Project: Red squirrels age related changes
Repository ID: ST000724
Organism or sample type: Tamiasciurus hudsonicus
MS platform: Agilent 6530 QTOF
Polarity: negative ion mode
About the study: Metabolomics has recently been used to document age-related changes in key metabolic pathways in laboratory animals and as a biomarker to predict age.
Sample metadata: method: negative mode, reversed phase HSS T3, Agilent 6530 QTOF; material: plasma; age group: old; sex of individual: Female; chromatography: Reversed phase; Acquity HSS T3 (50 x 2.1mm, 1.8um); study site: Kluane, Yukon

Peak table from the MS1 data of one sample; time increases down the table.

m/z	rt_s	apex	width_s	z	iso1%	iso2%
162.839	65	1.8e3	15	-	-	-
157.013	65	9.0e3	7	-	-	-
213.889	65	2.9e3	13	-	-	-
101.025	65	2.3e3	19	-	-	-
247.044	66	4.9e3	5	-	-	-
193.070	66	3.3e3	6	-	-	-
160.841	66	2.0e3	14	-	-	-
154.919	66	3.2e3	7	-	-	-
280.050	66	2.8e3	5	-	-	-
216.909	66	2.8e3	14	-	-	-
300.018	66	1.8e3	4	-	-	-
203.021	67	3.3e3	3	-	-	-
192.994	67	2.5e3	3	-	-	-
379.093	67	2.4e3	3	-	-	-
125.015	67	2.0e3	6	-	-	-
264.072	67	4.3e3	7	-	-	-
238.031	67	2.4e3	5	-	-	-
254.981	67	2.1e3	6	-	-	-
145.038	68	3.9e3	7	-	-	-
131.035	68	3.3e3	10	-	-	-
270.978	68	2.5e3	7	-	-	-
248.052	68	2.6e3	6	-	-	-
138.026	69	3.3e3	8	-	-	-
229.033	70	6.8e3	5	-	-	-
257.029	70	1.1e4	4	-	-	-
279.857	70	4.0e3	7	-	-	-
199.804	70	3.6e3	9	-	-	-
176.975	70	3.0e3	6	-	-	-
258.955	70	2.7e3	5	-	-	-
197.807	71	7.7e3	9	-	-	-
277.859	71	4.6e3	8	-	-	-
274.082	71	2.6e3	8	-	-	-
326.007	71	1.8e3	5	-	-	-
99.008	71	1.9e3	4	-	-	-
281.855	71	1.7e3	8	-	-	-
167.002	72	4.9e3	9	-	-	-
269.069	72	2.9e3	4	-	-	-
142.050	72	1.7e3	9	-	-	-
268.047	72	1.1e4	6	-	-	-
195.810	72	6.2e3	9	-	-	-
